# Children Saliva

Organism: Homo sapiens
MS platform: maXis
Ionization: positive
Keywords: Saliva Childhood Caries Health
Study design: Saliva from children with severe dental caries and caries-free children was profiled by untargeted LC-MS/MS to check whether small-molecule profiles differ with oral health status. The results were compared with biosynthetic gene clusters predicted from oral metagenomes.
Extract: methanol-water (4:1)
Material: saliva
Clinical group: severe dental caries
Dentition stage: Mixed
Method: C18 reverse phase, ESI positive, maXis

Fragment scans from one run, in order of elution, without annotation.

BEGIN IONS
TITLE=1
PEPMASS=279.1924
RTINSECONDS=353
279.1890 999
95.0873 242
95.0293 194
109.1016 188
127.0736 186
174.9994 183
163.8442 179
238.8949 166
262.0830 160
213.9483 158
173.0407 151
221.1092 151
188.0927 149
221.1881 138
END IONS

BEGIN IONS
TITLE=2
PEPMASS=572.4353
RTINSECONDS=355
572.4326 999
289.1820 560
555.4117 367
556.1524 316
347.0315 265
221.1448 262
289.9582 260
277.2208 236
506.2518 228
342.8612 222
200.2378 220
452.9606 220
271.1993 217
288.8892 217
END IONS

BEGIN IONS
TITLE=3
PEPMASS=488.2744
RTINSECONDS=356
177.0875 999
207.0996 803
283.1526 538
253.1385 532
315.1768 277
285.1674 204
359.2047 176
239.1233 156
316.1731 156
360.2057 152
284.1483 148
209.1135 138
269.1339 130
418.7195 95
END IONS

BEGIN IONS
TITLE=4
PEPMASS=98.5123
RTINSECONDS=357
87.0054 999
END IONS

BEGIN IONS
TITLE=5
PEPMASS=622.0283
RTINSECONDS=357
622.0309 999
477.9965 59
540.0082 58
269.9315 45
393.9758 45
476.0088 44
331.9481 41
552.8423 34
373.9778 33
558.1112 31
385.1155 30
355.2341 29
365.2852 29
207.9758 29
END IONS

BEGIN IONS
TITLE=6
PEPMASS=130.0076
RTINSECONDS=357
130.0072 999
124.9995 250
122.9629 46
END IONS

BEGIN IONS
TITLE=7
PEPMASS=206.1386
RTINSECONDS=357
206.1348 999
165.1098 223
148.0860 208
169.1527 186
107.0877 169
194.9762 124
176.9958 109
124.0709 95
188.9618 47
END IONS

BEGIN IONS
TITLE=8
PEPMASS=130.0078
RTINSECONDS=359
130.0093 999
78.9956 209
102.0129 198
120.0257 151
95.0516 70
END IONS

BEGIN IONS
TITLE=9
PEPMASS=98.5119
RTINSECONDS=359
87.0065 999
90.9469 869
END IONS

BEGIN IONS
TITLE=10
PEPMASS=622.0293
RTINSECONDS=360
622.0271 999
540.0057 112
477.9909 74
619.2204 55
290.9293 46
291.9339 42
291.1314 42
309.9493 37
312.7850 36
462.9273 35
476.0085 35
329.9561 34
479.0806 33
227.9906 33
END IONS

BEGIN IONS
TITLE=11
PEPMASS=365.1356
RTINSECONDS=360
365.1362 999
198.9768 124
198.0763 114
243.0960 106
363.2234 105
259.0640 101
264.9290 89
267.9156 88
205.0645 87
317.0813 87
319.0258 87
133.1007 84
347.2093 84
221.0076 82
END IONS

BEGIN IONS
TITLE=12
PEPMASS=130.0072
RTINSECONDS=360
130.0074 999
96.9621 199
78.9949 196
88.9853 123
106.9946 109
END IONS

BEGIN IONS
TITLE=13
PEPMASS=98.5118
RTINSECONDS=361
87.0051 999
90.9405 282
82.9962 236
END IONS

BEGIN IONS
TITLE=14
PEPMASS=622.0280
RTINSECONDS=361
622.0274 999
365.1310 114
415.9685 48
455.9976 47
226.9670 42
367.1531 42
292.9230 40
620.4525 37
155.0152 35
603.4118 35
265.9386 35
332.9371 34
448.2000 33
282.0212 32
END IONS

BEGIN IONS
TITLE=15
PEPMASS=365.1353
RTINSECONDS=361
365.1379 999
363.0673 132
324.2003 112
114.1399 110
125.0936 99
341.1473 80
240.2624 80
196.9740 70
298.0942 70
137.0973 67
251.1914 64
113.0958 56
363.1377 55
301.1394 52
END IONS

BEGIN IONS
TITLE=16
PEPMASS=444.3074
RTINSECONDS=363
399.2537 999
379.1418 765
340.3585 305
228.9644 285
400.2602 240
174.9408 169
184.0477 166
397.1630 165
102.0640 153
380.1476 145
210.9956 142
361.1476 142
173.0756 141
241.2262 139
END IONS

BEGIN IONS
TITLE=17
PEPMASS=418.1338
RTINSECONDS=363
377.1125 999
413.1303 599
418.1334 394
400.2020 369
186.1212 361
167.9732 355
349.2612 350
379.1187 286
416.3756 280
396.1191 266
122.0912 264
187.0080 236
313.1610 230
399.2544 230
END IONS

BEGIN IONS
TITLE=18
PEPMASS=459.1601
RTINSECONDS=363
418.1340 999
377.1064 553
395.1185 473
228.9364 337
419.1353 316
241.1241 303
397.1213 298
436.1507 260
224.9362 239
226.9346 218
313.1472 214
267.9359 205
234.9463 200
394.1197 198
END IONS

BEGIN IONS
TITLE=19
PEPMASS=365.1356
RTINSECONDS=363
365.1401 999
183.1037 341
363.3314 257
202.0968 238
363.2580 232
198.9660 229
295.1377 229
216.9727 225
330.2529 222
137.0969 210
239.1122 210
342.1743 200
344.8803 188
140.0676 185
END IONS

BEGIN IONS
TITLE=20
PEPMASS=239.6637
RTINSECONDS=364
218.1325 999
183.0015 449
183.1732 445
154.1122 426
165.1056 422
137.0597 313
221.0397 309
111.1191 302
178.9439 290
137.1506 279
109.1037 268
220.8951 253
125.1274 245
223.1138 219
END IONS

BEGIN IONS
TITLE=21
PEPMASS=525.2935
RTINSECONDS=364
207.0976 999
283.1514 953
177.0836 527
237.1117 490
253.1419 487
402.4830 323
247.1135 299
319.2065 289
289.0390 274
389.2549 271
305.3771 262
522.5908 262
457.4752 256
359.2061 253
END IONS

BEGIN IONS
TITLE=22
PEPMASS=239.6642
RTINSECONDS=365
218.1303 999
161.0985 596
221.1696 596
165.1053 505
195.0959 473
199.1219 435
97.1005 430
123.0879 419
124.1254 414
131.9297 381
105.0730 360
77.0069 354
197.0220 344
96.0767 328
END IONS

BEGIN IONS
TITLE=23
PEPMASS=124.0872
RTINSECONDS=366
124.0856 999
113.9628 57
END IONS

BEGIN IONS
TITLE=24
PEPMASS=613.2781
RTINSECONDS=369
335.1244 999
301.1407 539
335.2220 477
302.1420 447
336.1312 279
319.2327 172
337.1084 162
337.2352 162
175.1317 158
577.6526 153
333.2347 151
336.2211 121
328.8360 116
333.2030 108
END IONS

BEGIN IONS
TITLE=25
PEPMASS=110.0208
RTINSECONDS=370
87.0050 999
99.0129 757
110.0205 752
90.0092 581
98.0156 368
82.9352 289
END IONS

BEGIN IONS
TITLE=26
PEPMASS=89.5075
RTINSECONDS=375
87.0064 999
87.5043 49
END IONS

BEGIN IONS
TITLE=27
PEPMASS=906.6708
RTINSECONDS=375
906.6685 999
175.1351 677
848.7133 225
235.1877 222
585.0704 204
117.0921 191
657.4813 188
682.6084 188
128.9120 173
291.2227 168
448.9133 160
716.9251 160
349.0178 155
248.8370 150
END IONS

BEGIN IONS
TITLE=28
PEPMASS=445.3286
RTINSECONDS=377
117.0916 999
175.1324 592
272.9518 257
399.2307 255
235.1773 248
284.2274 242
323.3051 242
179.9078 214
251.0344 208
443.2458 201
95.0837 197
443.3012 195
202.1355 191
251.1891 187
END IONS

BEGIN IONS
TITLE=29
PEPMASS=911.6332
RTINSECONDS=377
911.6266 999
117.0900 102
467.7816 45
471.1026 37
779.0499 37
587.0106 36
239.2345 32
294.0302 30
689.2144 30
402.8148 30
529.9382 30
386.1441 28
305.1673 28
199.1355 27
END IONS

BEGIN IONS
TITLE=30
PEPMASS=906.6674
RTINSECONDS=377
906.6735 999
184.0747 327
226.1048 324
464.2983 304
468.1349 284
407.3101 278
635.9265 266
291.2181 226
551.7653 223
811.1766 220
322.2187 217
608.9149 217
727.7643 217
174.0502 209
END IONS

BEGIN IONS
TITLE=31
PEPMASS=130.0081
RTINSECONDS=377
130.0083 999
88.9799 342
97.0071 169
78.9968 165
107.0102 37
END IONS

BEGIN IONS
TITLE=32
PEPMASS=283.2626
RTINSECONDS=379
283.2653 999
247.2371 825
240.2681 784
85.1023 748
129.0910 533
265.2775 405
237.0741 379
111.0817 373
207.1730 353
111.1154 347
243.8624 340
97.0669 334
163.1443 331
241.9078 331
END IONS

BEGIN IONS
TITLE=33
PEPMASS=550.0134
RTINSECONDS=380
526.9921 999
165.0962 455
255.1646 351
548.3214 263
175.0965 255
550.0134 253
115.9590 250
547.4169 250
212.1386 243
299.3544 243
374.3907 233
239.1648 228
479.2795 228
510.1897 228
END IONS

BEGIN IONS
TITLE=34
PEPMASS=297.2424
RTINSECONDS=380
297.2393 999
279.2349 386
251.2332 348
123.1195 333
135.1276 293
295.2521 288
97.1007 257
173.1311 257
183.1446 247
239.1390 245
123.0467 232
252.2935 225
182.0324 222
107.0077 217
END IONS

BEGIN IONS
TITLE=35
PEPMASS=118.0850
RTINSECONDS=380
118.0863 999
110.0397 132
END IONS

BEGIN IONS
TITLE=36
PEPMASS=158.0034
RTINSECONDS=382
116.9762 999
125.0032 874
106.9940 715
158.0008 625
124.9688 379
143.0212 276
139.1157 269
152.9983 254
148.9703 250
130.0052 242
END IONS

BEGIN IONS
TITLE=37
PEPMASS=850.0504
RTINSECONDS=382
808.0040 999
850.0482 490
184.0718 204
809.0012 194
640.5605 96
675.9919 89
543.4561 85
666.5959 85
545.1323 81
810.8309 79
430.2500 76
655.9849 76
688.6871 75
578.1245 73
END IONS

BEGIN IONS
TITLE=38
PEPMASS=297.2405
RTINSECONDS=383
297.2385 999
139.1173 263
279.2296 227
276.0899 220
258.0441 193
161.0537 186
199.0302 186
188.1283 180
281.2411 180
221.2266 177
231.8987 173
252.2421 162
233.2281 153
175.1452 148
END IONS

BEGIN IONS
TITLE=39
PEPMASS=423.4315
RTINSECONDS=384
423.4319 999
184.0735 225
239.1469 83
241.1754 79
254.9636 79
221.9625 77
197.2249 72
205.0389 71
199.0172 66
181.1250 66
260.0076 65
398.2247 62
177.1074 60
123.1114 59
END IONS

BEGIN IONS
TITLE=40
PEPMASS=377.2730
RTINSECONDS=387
193.0159 999
120.9973 538
211.0290 361
375.2453 308
102.9854 291
209.0463 165
305.2528 162
275.8547 155
183.1416 140
267.2689 136
357.2788 136
292.1999 135
337.0777 133
167.1786 129
END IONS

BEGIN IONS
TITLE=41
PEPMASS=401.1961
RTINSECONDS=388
401.1978 999
311.2962 333
264.2737 254
164.9846 150
187.0451 146
189.0186 124
289.0014 115
184.0756 111
363.1932 101
335.1995 98
198.9677 95
310.3159 92
359.2705 91
337.1640 82
END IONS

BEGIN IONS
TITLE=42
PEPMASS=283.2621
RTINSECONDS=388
265.2541 999
135.1158 934
264.2348 544
259.9667 487
207.1927 467
95.0857 451
221.1925 414
266.2814 406
100.0836 390
143.1078 370
157.1211 366
237.1452 349
85.0987 337
130.9872 333
END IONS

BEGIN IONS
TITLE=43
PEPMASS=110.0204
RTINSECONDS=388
110.0187 999
96.0110 966
98.0151 814
77.9972 709
99.0149 628
END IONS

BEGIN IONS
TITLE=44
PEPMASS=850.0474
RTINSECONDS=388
807.9991 999
850.0496 299
184.0747 226
675.9697 145
809.0208 113
342.1620 89
775.7228 88
707.5635 86
265.9656 82
442.3827 81
384.2172 78
847.7225 77
577.2371 76
664.2075 75
END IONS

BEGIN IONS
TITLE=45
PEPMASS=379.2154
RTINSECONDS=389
193.0164 999
120.9953 688
379.2170 307
211.0295 240
139.0753 159
337.1610 154
181.0036 143
105.0041 138
274.8167 136
276.2090 136
111.1163 135
312.3329 133
298.2793 131
319.1349 128
END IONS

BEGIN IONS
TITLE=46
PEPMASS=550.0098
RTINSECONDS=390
526.9891 999
115.9608 711
538.5094 673
540.4952 591
528.0046 571
528.1375 501
527.4973 478
392.7646 451
529.9873 416
533.2778 385
248.9473 381
528.4904 381
528.9912 358
178.0673 354
END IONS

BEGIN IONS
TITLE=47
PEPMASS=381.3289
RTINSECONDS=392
381.3293 999
363.3183 96
379.1955 48
328.0898 46
321.2401 42
145.0438 41
358.2117 38
258.2403 35
334.2923 34
303.2155 33
77.0152 32
337.3192 31
342.1721 30
279.2626 30
END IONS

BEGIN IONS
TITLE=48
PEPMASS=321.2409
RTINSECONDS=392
321.2384 999
319.2205 128
225.1355 118
94.0429 109
115.9840 98
235.2130 89
305.2483 87
153.0132 84
251.1296 83
135.0286 81
204.1303 80
237.1382 79
131.9996 78
97.1014 74
END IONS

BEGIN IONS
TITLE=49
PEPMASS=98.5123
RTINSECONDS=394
98.5131 999
89.5061 389
87.0008 281
90.5091 248
END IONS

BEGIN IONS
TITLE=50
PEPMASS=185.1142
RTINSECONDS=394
185.1153 999
128.9543 241
145.9301 217
181.1227 177
179.9769 145
145.9028 136
127.9742 132
143.9628 130
157.9821 127
161.9672 121
181.9498 98
163.1249 87
163.9632 47
END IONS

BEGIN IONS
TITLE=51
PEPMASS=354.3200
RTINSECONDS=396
354.3195 999
331.2990 831
195.0708 444
95.0154 357
277.2139 303
176.1247 299
333.2113 299
77.0076 282
271.2219 276
337.3292 266
238.1192 252
333.3166 252
228.1170 249
108.0421 235
END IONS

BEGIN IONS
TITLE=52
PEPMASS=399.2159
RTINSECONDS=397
399.2185 999
184.0714 200
159.0069 177
344.3384 96
377.1762 78
389.6798 75
155.1075 72
170.0048 72
299.2404 72
374.1967 72
223.2013 70
279.2023 69
358.7959 69
173.0214 66
END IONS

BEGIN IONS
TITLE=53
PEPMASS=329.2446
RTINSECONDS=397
329.2447 999
307.2071 173
121.0129 49
205.1068 48
327.2359 43
118.0328 39
246.0905 36
154.0237 35
129.0686 34
219.9822 33
309.3163 33
171.0125 31
104.0787 30
170.0927 29
END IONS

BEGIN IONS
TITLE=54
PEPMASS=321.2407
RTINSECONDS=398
321.2398 999
319.2325 110
242.2269 98
207.1334 63
208.0925 62
279.0995 60
184.9798 57
98.9829 52
133.0289 51
299.1270 51
263.1179 37
241.2204 36
306.2615 36
319.2820 36
END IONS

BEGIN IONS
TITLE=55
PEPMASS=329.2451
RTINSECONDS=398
329.2452 999
307.2115 387
327.3076 98
185.0273 96
137.0064 94
289.1987 94
111.0791 65
327.2581 65
239.1184 64
197.1478 63
97.0962 61
269.0276 57
131.0590 54
154.0031 53
END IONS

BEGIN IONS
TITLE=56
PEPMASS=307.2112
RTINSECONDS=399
307.2128 999
137.0069 474
305.2411 290
141.0032 280
305.3023 240
151.0212 233
120.9935 214
280.1082 174
165.1668 172
166.1226 155
205.1077 155
79.0249 153
102.9836 151
150.0282 148
END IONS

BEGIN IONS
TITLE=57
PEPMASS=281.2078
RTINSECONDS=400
281.2079 999
240.2672 159
213.1271 74
241.1606 45
155.0890 34
213.1543 31
109.0998 30
113.0881 28
194.1070 26
209.0467 25
259.1606 22
241.8900 21
165.0356 20
153.0135 20
END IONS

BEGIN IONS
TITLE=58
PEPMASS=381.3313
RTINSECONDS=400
381.3261 999
379.2934 178
209.0508 118
363.3017 117
365.3004 107
295.1544 77
366.3109 75
361.3141 71
124.0833 68
343.1662 63
312.3065 58
317.1955 57
247.0940 56
311.2707 54
END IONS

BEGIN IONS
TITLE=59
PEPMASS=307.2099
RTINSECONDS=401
305.1812 999
162.9662 777
121.0174 735
85.1037 527
259.0803 500
241.1254 401
305.2653 398
221.1111 380
305.2426 345
217.0309 334
95.0823 317
204.9807 317
278.1577 313
128.9845 309
END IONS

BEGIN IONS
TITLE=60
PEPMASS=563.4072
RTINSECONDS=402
305.1842 999
305.2445 977
281.2082 962
307.2635 781
542.4077 700
541.4012 574
205.0320 314
306.2470 279
306.1902 201
561.3685 186
323.1983 176
197.9806 169
522.1017 160
373.2174 158
END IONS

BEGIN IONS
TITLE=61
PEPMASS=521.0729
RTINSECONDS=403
521.0742 999
483.0800 163
481.0811 135
117.0934 95
405.0138 81
482.0819 79
135.0627 61
215.0950 53
422.0414 50
467.0362 47
484.0879 47
204.1469 45
387.0018 38
344.9709 37
END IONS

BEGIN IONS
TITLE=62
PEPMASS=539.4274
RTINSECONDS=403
281.2091 999
537.2993 170
322.2319 95
323.9573 76
537.2383 69
270.9561 67
457.3641 66
332.2914 59
233.1739 56
218.0644 55
497.2232 54
307.1876 54
232.9955 53
282.2051 53
END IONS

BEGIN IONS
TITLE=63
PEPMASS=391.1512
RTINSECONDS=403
391.1514 999
156.1405 160
149.0241 103
99.0773 87
156.1795 74
334.3111 65
189.1119 62
286.1877 59
184.0728 56
351.1089 52
125.9168 49
180.9341 49
336.3234 49
349.1203 49
END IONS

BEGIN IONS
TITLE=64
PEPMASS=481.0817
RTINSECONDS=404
405.0085 999
421.0442 576
406.0165 529
386.9974 496
197.0774 425
465.0518 415
342.9972 323
215.0892 304
403.0361 291
388.0061 281
423.0319 281
361.0049 279
344.9743 271
345.9764 247
END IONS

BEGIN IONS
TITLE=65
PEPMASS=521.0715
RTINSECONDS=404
521.0643 999
135.0566 305
343.0025 245
345.9787 227
410.0075 220
408.0219 196
184.0724 194
87.0586 192
371.2607 192
267.1585 185
423.0403 177
483.3231 177
395.1386 171
389.0123 165
END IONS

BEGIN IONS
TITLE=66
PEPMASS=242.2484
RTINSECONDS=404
242.2473 999
121.1022 116
145.1030 47
124.0137 47
200.2328 47
230.1127 47
115.9748 46
190.9676 46
204.1708 46
236.0472 46
223.2081 45
226.9874 45
199.2202 42
174.9024 40
END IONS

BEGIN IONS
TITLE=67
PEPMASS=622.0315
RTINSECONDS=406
622.0272 999
619.3086 767
620.3200 344
343.1880 272
541.0355 68
500.3687 49
331.9500 47
190.9572 46
184.0713 46
499.3521 43
211.9673 42
305.2481 41
619.4106 41
373.9812 39
END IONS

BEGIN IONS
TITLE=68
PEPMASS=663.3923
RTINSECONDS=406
343.1934 999
344.1943 113
432.1251 69
563.4890 68
643.6130 59
617.4272 57
339.1936 55
205.0247 53
376.0582 46
566.3624 46
119.0859 45
293.0791 45
391.3030 44
644.5851 44
END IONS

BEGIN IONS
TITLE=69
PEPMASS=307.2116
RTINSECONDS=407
307.2117 999
305.2473 397
239.1093 277
205.1083 264
221.0975 217
137.0071 204
223.1203 204
305.1944 188
85.0983 166
111.1159 162
305.1100 128
204.1793 122
104.9844 117
290.2223 117
END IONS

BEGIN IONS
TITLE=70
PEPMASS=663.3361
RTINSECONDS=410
663.3352 999
583.4358 175
543.3707 136
184.0889 122
426.2682 122
133.0866 121
251.1962 116
169.1877 114
429.9743 105
347.0844 102
643.5977 101
353.6505 99
139.0088 96
373.2682 95
END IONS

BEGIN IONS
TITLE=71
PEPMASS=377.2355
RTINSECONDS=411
120.9950 999
119.0178 835
191.0371 669
139.0062 560
209.0472 407
195.1233 136
375.3023 123
120.0151 109
193.0367 109
140.0110 104
307.2013 97
333.1277 88
272.0843 84
307.2448 81
END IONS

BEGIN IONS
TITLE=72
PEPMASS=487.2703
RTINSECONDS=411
487.2740 999
468.2958 129
179.1061 125
189.1135 77
217.0900 76
247.2089 72
226.9795 67
401.2139 67
445.7704 67
485.1116 65
366.1386 64
468.3668 64
314.9350 62
183.0725 61
END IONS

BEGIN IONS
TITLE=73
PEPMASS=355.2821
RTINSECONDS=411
355.2827 999
339.2776 114
353.2637 81
253.2026 72
331.2999 70
313.2861 69
353.3137 67
207.1257 62
99.1153 61
263.2439 55
333.3088 54
283.2343 47
344.1006 45
332.3045 45
END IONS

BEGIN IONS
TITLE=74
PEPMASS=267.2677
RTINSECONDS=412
267.2708 999
151.1712 420
125.0617 378
193.1876 374
207.0712 353
111.1218 350
231.2075 311
163.1447 261
169.1595 261
216.8646 254
244.9228 254
248.9269 254
137.1361 240
202.8696 198
END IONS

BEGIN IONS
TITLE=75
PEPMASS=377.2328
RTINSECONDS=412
139.0053 999
119.0155 967
209.0491 886
191.0290 846
307.1935 724
375.3022 513
302.2058 481
196.1259 468
190.0456 410
299.2826 410
248.0384 391
120.9954 378
195.1175 356
85.0969 338
END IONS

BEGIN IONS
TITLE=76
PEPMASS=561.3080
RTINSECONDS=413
561.3065 999
281.2006 276
305.2487 204
302.2502 181
205.0270 165
190.0510 146
301.1424 144
545.3898 135
246.9521 119
282.2112 119
357.2408 117
177.0283 111
272.9850 109
302.1351 107
END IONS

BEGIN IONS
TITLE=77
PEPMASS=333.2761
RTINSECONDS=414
333.2752 999
303.1855 52
311.2012 45
293.1897 42
140.1494 40
211.2049 32
128.9788 30
164.1002 30
192.1422 29
99.1135 29
315.3093 29
135.1187 28
269.8698 27
317.2510 27
END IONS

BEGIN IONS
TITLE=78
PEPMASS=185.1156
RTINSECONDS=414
185.1169 999
161.9667 204
141.9943 181
168.1033 133
117.9803 131
142.9659 106
142.9121 98
158.0772 91
166.1192 89
143.9345 80
163.1182 63
154.9541 33
END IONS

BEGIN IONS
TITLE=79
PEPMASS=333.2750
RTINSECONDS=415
333.2760 999
149.0248 221
167.0363 166
211.2098 148
77.0072 114
294.1891 107
191.1890 106
309.2154 102
171.1215 95
308.2023 85
266.1599 81
137.1308 80
188.1469 78
331.2497 74
END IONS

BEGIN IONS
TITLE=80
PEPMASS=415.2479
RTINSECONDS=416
415.2441 999
184.0737 367
264.2713 87
357.2096 67
175.0407 65
208.9225 61
375.2275 52
413.2615 51
265.2692 50
247.2513 50
345.2417 50
302.1304 48
185.0869 42
281.0295 41
END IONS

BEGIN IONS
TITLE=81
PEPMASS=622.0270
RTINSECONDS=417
622.0293 999
619.4401 271
620.4337 126
393.9717 88
227.9274 68
269.9359 64
331.9538 64
228.1156 64
477.9966 57
186.9618 55
540.0150 52
619.3572 52
279.1874 50
447.3241 50
END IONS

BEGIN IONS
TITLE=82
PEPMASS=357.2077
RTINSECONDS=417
357.2087 999
100.0748 409
99.0617 337
355.2882 337
355.3240 328
332.3060 285
340.8814 268
113.0622 259
127.0937 253
340.3627 250
299.0057 207
280.2567 202
221.1521 196
229.1641 196
END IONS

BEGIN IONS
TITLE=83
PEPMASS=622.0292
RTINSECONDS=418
622.0309 999
619.3550 143
393.9752 103
540.0101 89
274.9293 68
119.0016 65
415.1608 59
620.3405 58
345.1329 57
332.1614 57
593.7326 55
620.4334 52
394.9763 49
268.0126 49
END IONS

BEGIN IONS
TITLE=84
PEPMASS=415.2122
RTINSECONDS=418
184.0730 999
415.2122 370
413.2691 240
262.2572 165
161.9993 145
250.2576 144
175.0042 132
179.1025 128
99.0810 125
413.3495 125
185.0750 120
207.1565 119
137.0070 115
314.1709 115
END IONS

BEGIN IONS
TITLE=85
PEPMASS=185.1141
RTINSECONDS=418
185.1148 999
163.1150 350
143.9603 256
145.1039 241
142.0830 239
144.9917 172
128.9514 170
112.1185 147
161.9709 130
181.9465 120
117.9807 118
132.9656 103
118.9671 97
126.9628 95
END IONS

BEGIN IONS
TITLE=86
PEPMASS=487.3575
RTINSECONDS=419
487.3606 999
485.2558 185
350.3019 153
212.9579 148
469.3535 135
209.1185 131
301.1587 131
413.1869 130
97.0601 117
261.1722 114
129.0354 111
215.1284 109
349.2820 107
393.2979 104
END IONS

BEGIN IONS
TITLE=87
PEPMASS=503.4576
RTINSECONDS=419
503.4511 999
430.3710 238
124.1237 130
195.0359 130
501.4563 126
456.2247 118
403.3677 113
273.2604 103
250.1753 97
306.1128 97
319.1103 93
123.1171 88
501.3932 88
184.0726 87
END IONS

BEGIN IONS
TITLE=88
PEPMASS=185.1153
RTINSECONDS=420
185.1145 999
163.1155 739
145.1060 469
127.9738 361
117.9847 268
141.0027 251
168.1017 234
127.0927 229
127.8492 226
181.1214 209
128.1336 206
114.9528 192
161.9698 192
181.9473 152
END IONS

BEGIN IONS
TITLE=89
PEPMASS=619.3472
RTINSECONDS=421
619.3494 999
241.1399 91
313.1631 45
242.1459 21
401.2124 14
214.1293 13
227.0953 12
203.9620 11
274.9257 11
272.0935 10
597.3134 10
401.1883 10
240.2345 10
391.9680 10
END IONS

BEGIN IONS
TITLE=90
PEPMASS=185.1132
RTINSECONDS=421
185.1141 999
163.1163 601
117.9784 494
143.9229 454
143.9576 446
161.9688 426
139.9850 290
163.1341 250
163.9640 204
END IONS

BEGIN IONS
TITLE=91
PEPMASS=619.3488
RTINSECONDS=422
619.3492 999
241.1412 154
313.1646 61
540.0052 33
616.3671 22
337.2334 20
333.2455 18
369.2517 18
290.9236 17
335.2094 17
334.2113 15
225.9311 15
184.0714 14
311.9629 14
END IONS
